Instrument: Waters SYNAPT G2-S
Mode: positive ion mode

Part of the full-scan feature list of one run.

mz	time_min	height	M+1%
225.110	5.14	5.5e3	-
396.238	5.14	2.4e3	-
443.194	5.14	1.8e3	-
429.206	5.14	1.3e3	-
458.161	5.14	1.1e3	-
273.091	5.14	9.2e2	-
241.075	5.16	3.4e3	-
288.125	5.16	5.1e2	-
287.118	5.18	1.3e3	-
301.107	5.18	1.2e3	-
247.092	5.18	1.1e3	-
316.070	5.18	5.3e2	-
245.097	5.18	4.8e2	-
240.159	5.19	3.5e3	-
280.152	5.19	1.2e3	-
527.169	5.21	6.9e2	-
285.075	5.26	7.0e3	-
219.138	5.33	8.4e2	-
193.159	5.35	4.4e3	-
121.101	5.35	3.1e3	-
267.136	5.35	2.3e3	-
241.075	5.36	3.4e3	-
301.107	5.36	1.4e3	-
266.139	5.36	7.3e2	-
225.110	5.38	4.3e3	-
351.017	5.38	3.9e3	22
125.097	5.41	9.7e2	-
344.152	5.50	6.1e3	17
1002.048	5.50	2.8e3	-
372.168	5.51	2.1e3	-
727.362	5.51	1.1e3	-
113.964	5.51	6.2e2	-
209.115	5.55	2.5e3	-
235.133	5.56	2.9e3	-
289.107	5.56	2.7e3	-
198.112	5.56	9.5e2	-
135.117	5.56	7.4e2	-
193.121	5.58	1.8e3	-
265.141	5.60	4.0e3	-
177.164	5.62	3.6e3	-
209.117	5.68	4.7e3	-
149.096	5.68	1.4e3	-
219.138	5.68	1.4e3	-
397.256	5.68	7.6e2	-
251.164	5.70	3.3e3	-
121.101	5.70	1.0e3	-
301.071	5.71	3.7e3	-
278.136	5.71	2.5e3	-
263.163	5.73	1.5e3	-
279.157	5.75	4.5e3	-
133.101	5.75	7.6e2	-
109.101	5.76	1.3e3	-
236.168	5.78	9.7e2	-
304.121	5.80	4.3e3	-
981.910	5.85	8.5e3	-
981.859	5.85	8.2e3	-
1107.896	5.85	6.0e3	-
1046.571	5.85	5.9e3	-
1049.296	5.87	8.5e3	-
984.122	5.87	8.1e3	-
1045.905	5.87	8.0e3	-
1045.739	5.87	7.9e3	-
1035.846	5.87	7.6e3	-
1107.253	5.87	7.3e3	-
1176.521	5.87	7.2e3	-
1108.133	5.87	7.0e3	-
1098.957	5.87	6.9e3	-
1172.389	5.87	6.9e3	-
1107.548	5.87	6.5e3	-
1107.489	5.87	5.9e3	-
1172.453	5.87	5.8e3	-
984.381	5.88	8.4e3	-
1099.597	5.88	8.2e3	-
891.061	5.88	7.9e3	-
1046.520	5.88	6.9e3	-
1177.207	5.88	6.5e3	80
1108.015	5.88	6.1e3	110
1109.078	5.88	6.0e3	-
1111.193	5.88	6.0e3	-
1108.602	5.88	5.9e3	-
1098.546	5.88	5.9e3	-
1176.205	5.88	4.7e3	-
1108.194	5.90	8.7e3	-
1110.901	5.90	8.5e3	-
1047.629	5.90	8.0e3	-
1109.488	5.90	7.9e3	-
1180.207	5.90	7.3e3	-
1045.850	5.90	7.2e3	85
1176.579	5.90	7.2e3	-
1038.013	5.90	6.7e3	132
1041.070	5.90	6.6e3	-
1050.240	5.90	5.5e3	-
1178.643	5.90	5.1e3	-
1112.845	6.10	8.2e3	-
1107.535	6.14	8.2e3	-
1180.012	6.14	7.1e3	-
1039.512	6.22	2.8e3	-
1050.517	6.23	4.8e3	-
1181.711	6.25	6.9e3	-
1165.952	6.25	6.0e3	-
